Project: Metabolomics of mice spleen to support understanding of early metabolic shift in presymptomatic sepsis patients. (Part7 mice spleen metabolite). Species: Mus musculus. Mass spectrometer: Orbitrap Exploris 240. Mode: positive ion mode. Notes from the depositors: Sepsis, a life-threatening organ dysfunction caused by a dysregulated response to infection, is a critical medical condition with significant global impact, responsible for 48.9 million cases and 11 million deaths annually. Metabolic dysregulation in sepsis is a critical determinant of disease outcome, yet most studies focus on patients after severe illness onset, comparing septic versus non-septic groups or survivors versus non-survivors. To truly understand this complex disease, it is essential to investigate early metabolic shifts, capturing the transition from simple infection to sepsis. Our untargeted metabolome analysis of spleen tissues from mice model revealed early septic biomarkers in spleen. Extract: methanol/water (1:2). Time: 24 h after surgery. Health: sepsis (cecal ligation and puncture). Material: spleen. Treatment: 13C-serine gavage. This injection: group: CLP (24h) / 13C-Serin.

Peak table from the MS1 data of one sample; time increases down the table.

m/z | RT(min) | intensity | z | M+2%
157.110 | 5.53 | 1.2e6 | - | -
81.033 | 5.53 | 1.2e6 | - | -
117.055 | 5.53 | 1.2e6 | - | -
281.053 | 5.53 | 1.1e6 | - | -
640.378 | 5.53 | 1.0e6 | 2 | -
196.118 | 5.53 | 9.5e5 | - | -
690.883 | 5.53 | 9.1e5 | 2 | -
99.044 | 5.53 | 7.8e5 | - | -
712.236 | 5.53 | 7.1e5 | - | -
556.346 | 5.53 | 5.7e5 | - | -
156.104 | 5.53 | 5.1e5 | - | -
126.118 | 5.53 | 5.0e5 | - | -
470.146 | 5.53 | 4.8e5 | - | -
563.005 | 5.53 | 4.4e5 | 3 | -
359.228 | 5.53 | 4.4e5 | - | -
402.271 | 5.53 | 4.0e5 | - | -
137.087 | 5.53 | 3.9e5 | - | -
357.250 | 5.53 | 3.6e5 | - | -
175.134 | 5.53 | 3.1e5 | - | -
650.375 | 5.53 | 3.0e5 | 2 | -
138.093 | 5.53 | 2.9e5 | - | -
69.034 | 5.53 | 2.9e5 | - | -
401.185 | 5.53 | 2.9e5 | - | -
104.053 | 5.54 | 2.8e6 | - | -
232.154 | 5.54 | 2.1e6 | - | -
359.240 | 5.54 | 1.2e6 | - | -
243.077 | 5.54 | 7.4e5 | - | -
689.347 | 5.54 | 6.6e5 | 1 | -
276.155 | 5.54 | 5.7e5 | - | -
384.722 | 5.54 | 5.2e5 | 2 | -
298.137 | 5.54 | 4.8e5 | - | -
818.081 | 5.54 | 4.5e5 | 3 | -
286.176 | 5.54 | 3.9e5 | - | -
614.064 | 5.54 | 3.8e5 | - | -
360.214 | 5.54 | 3.4e5 | - | -
251.106 | 5.55 | 1.7e6 | - | -
255.132 | 5.55 | 9.0e5 | - | -
389.251 | 5.55 | 6.3e5 | - | -
369.716 | 5.55 | 3.6e5 | - | -
446.261 | 5.55 | 3.3e5 | - | -
134.081 | 5.56 | 1.7e6 | - | -
227.139 | 5.56 | 1.5e6 | - | -
171.113 | 5.56 | 1.2e6 | - | -
474.304 | 5.56 | 1.2e6 | 1 | -
565.675 | 5.56 | 1.1e6 | 3 | -
403.230 | 5.56 | 6.2e5 | - | -
157.097 | 5.56 | 5.5e5 | - | -
676.387 | 5.56 | 5.4e5 | 3 | -
268.127 | 5.56 | 4.6e5 | - | -
216.142 | 5.56 | 3.9e5 | - | -
668.889 | 5.56 | 3.6e5 | 1 | -
188.068 | 5.57 | 2.5e6 | - | -
418.266 | 5.57 | 2.5e6 | 1 | -
149.060 | 5.57 | 2.5e6 | 1 | -
566.654 | 5.57 | 1.6e6 | 3 | -
131.049 | 5.57 | 1.6e6 | - | -
550.163 | 5.57 | 1.4e6 | 1 | -
266.011 | 5.57 | 1.2e6 | 1 | -
421.256 | 5.57 | 1.0e6 | - | -
385.085 | 5.57 | 9.7e5 | - | -
373.208 | 5.57 | 9.6e5 | - | -
246.145 | 5.57 | 8.4e5 | - | -
103.054 | 5.57 | 7.5e5 | - | -
317.182 | 5.57 | 5.7e5 | - | -
714.235 | 5.57 | 4.9e5 | - | -
353.216 | 5.57 | 4.0e5 | - | -
405.227 | 5.57 | 3.4e5 | - | -
107.049 | 5.57 | 3.1e5 | - | -
634.337 | 5.57 | 2.8e5 | 2 | -
436.255 | 5.58 | 2.7e6 | 1 | -
697.326 | 5.58 | 2.2e6 | 1 | -
406.680 | 5.58 | 2.1e6 | 2 | -
350.184 | 5.58 | 2.1e6 | 2 | -
349.167 | 5.58 | 1.7e6 | 2 | -
390.214 | 5.58 | 1.5e6 | - | -
699.362 | 5.58 | 1.2e6 | - | -
604.331 | 5.58 | 6.6e5 | 3 | -
485.308 | 5.58 | 6.1e5 | 1 | -
304.187 | 5.58 | 3.0e5 | - | -
545.809 | 5.59 | 3.0e6 | 2 | -
968.805 | 5.59 | 1.9e6 | 2 | -
373.256 | 5.59 | 1.3e6 | - | -
150.058 | 5.59 | 1.2e6 | - | -
271.109 | 5.59 | 1.1e6 | - | -
247.111 | 5.59 | 1.1e6 | 1 | -
452.740 | 5.59 | 9.5e5 | 2 | -
778.450 | 5.59 | 7.0e5 | - | -
361.208 | 5.59 | 6.2e5 | - | -
393.250 | 5.59 | 6.1e5 | - | -
646.206 | 5.59 | 5.5e5 | - | -
779.842 | 5.59 | 4.3e5 | - | -
974.552 | 5.59 | 4.2e5 | - | -
86.162 | 5.59 | 3.1e5 | - | -
86.206 | 5.59 | 3.0e5 | - | -
778.848 | 5.59 | 2.9e5 | - | -
393.733 | 5.61 | 1.9e6 | 2 | -
424.230 | 5.61 | 1.3e6 | 2 | -
646.540 | 5.61 | 1.1e6 | - | -
364.209 | 5.61 | 8.9e5 | 3 | -
473.308 | 5.61 | 8.0e5 | - | -
646.373 | 5.61 | 7.4e5 | 3 | -
417.246 | 5.61 | 5.8e5 | - | -
778.249 | 5.61 | 5.6e5 | - | -
780.243 | 5.61 | 5.5e5 | - | -
304.150 | 5.61 | 4.9e5 | - | -
786.631 | 5.61 | 4.8e5 | - | -
468.257 | 5.61 | 4.7e5 | - | -
780.042 | 5.61 | 4.6e5 | - | -
525.280 | 5.61 | 4.4e5 | - | -
786.431 | 5.61 | 3.8e5 | - | -
778.650 | 5.61 | 3.5e5 | - | -
974.801 | 5.61 | 3.4e5 | - | -
390.740 | 5.61 | 3.1e5 | - | -
780.445 | 5.61 | 3.1e5 | - | -
646.874 | 5.61 | 3.0e5 | - | -
778.049 | 5.61 | 2.9e5 | - | -
509.306 | 5.62 | 3.0e6 | 1 | -
213.160 | 5.62 | 1.6e6 | - | -
310.174 | 5.62 | 1.0e6 | - | -
542.330 | 5.62 | 6.6e5 | - | -
418.230 | 5.62 | 6.1e5 | 1 | -
562.316 | 5.62 | 5.1e5 | - | -
801.251 | 5.63 | 1.5e6 | - | -
801.051 | 5.63 | 1.4e6 | 1 | -
801.452 | 5.63 | 1.1e6 | - | -
801.652 | 5.63 | 7.3e5 | - | -
282.142 | 5.63 | 6.9e5 | - | -
630.010 | 5.63 | 5.4e5 | 3 | -
545.306 | 5.63 | 5.2e5 | 3 | -
242.150 | 5.63 | 4.7e5 | - | -
801.854 | 5.63 | 3.9e5 | - | -
382.163 | 5.63 | 3.5e5 | - | -
570.325 | 5.63 | 2.8e5 | - | -
485.359 | 5.64 | 1.6e6 | 1 | -
283.129 | 5.64 | 1.6e6 | - | -
384.685 | 5.64 | 1.2e6 | - | -
442.199 | 5.64 | 1.1e6 | 2 | -
318.166 | 5.64 | 1.0e6 | - | -
316.212 | 5.64 | 7.5e5 | - | -
157.133 | 5.64 | 6.8e5 | - | -
671.135 | 5.64 | 6.1e5 | 2 | -
522.295 | 5.64 | 5.3e5 | 3 | -
654.874 | 5.64 | 5.2e5 | - | -
225.121 | 5.64 | 4.9e5 | - | -
800.851 | 5.64 | 4.6e5 | - | -
670.884 | 5.64 | 4.2e5 | 2 | -
321.099 | 5.64 | 4.1e5 | - | -
320.182 | 5.65 | 3.0e6 | 1 | -
785.647 | 5.65 | 2.8e6 | - | -
275.100 | 5.65 | 2.6e6 | 1 | -
785.446 | 5.65 | 2.5e6 | 1 | -
785.847 | 5.65 | 2.2e6 | - | -
505.229 | 5.65 | 2.0e6 | - | -
136.076 | 5.65 | 1.7e6 | - | -
399.266 | 5.65 | 1.7e6 | 2 | -
785.246 | 5.65 | 1.3e6 | 1 | -
786.047 | 5.65 | 1.2e6 | - | -
290.171 | 5.65 | 9.5e5 | - | -
347.177 | 5.65 | 7.1e5 | 2 | -
284.160 | 5.65 | 5.4e5 | - | -
236.092 | 5.65 | 5.0e5 | - | -
291.074 | 5.65 | 4.3e5 | - | -
504.297 | 5.65 | 3.9e5 | - | -
654.707 | 5.65 | 3.7e5 | 3 | -
390.177 | 5.65 | 3.4e5 | - | -
796.229 | 5.65 | 3.0e5 | - | -
688.894 | 5.65 | 3.0e5 | - | -
312.153 | 5.65 | 2.8e5 | - | -
542.837 | 5.66 | 1.4e6 | 2 | -
342.164 | 5.66 | 1.3e6 | - | -
475.288 | 5.66 | 4.0e5 | - | -
362.227 | 5.66 | 3.9e5 | - | -
465.743 | 5.66 | 3.0e5 | - | -
692.043 | 5.67 | 3.1e6 | 3 | -
286.176 | 5.67 | 2.3e6 | 1 | -
331.234 | 5.67 | 1.6e6 | - | -
306.179 | 5.67 | 9.9e5 | - | -
324.192 | 5.67 | 9.8e5 | - | -
133.086 | 5.67 | 9.4e5 | - | -
379.209 | 5.67 | 7.6e5 | - | -
519.535 | 5.67 | 5.3e5 | - | -
547.309 | 5.67 | 5.2e5 | - | -
637.821 | 5.67 | 4.9e5 | 2 | -
519.284 | 5.67 | 4.5e5 | 2 | -
345.213 | 5.67 | 4.4e5 | - | -
384.722 | 5.67 | 4.0e5 | - | -
472.780 | 5.67 | 3.6e5 | 2 | -
536.804 | 5.68 | 2.1e6 | 2 | -
401.287 | 5.68 | 1.9e6 | 1 | -
317.210 | 5.68 | 1.3e6 | 3 | -
319.140 | 5.68 | 1.1e6 | - | -
475.312 | 5.68 | 1.1e6 | 2 | -
89.060 | 5.68 | 9.2e5 | - | -
382.245 | 5.68 | 6.4e5 | 1 | -
449.790 | 5.68 | 6.3e5 | - | -
274.176 | 5.68 | 5.9e5 | - | -
217.105 | 5.68 | 5.9e5 | - | -
303.132 | 5.68 | 4.9e5 | - | -
358.205 | 5.68 | 4.6e5 | 3 | -
294.145 | 5.68 | 4.3e5 | - | -
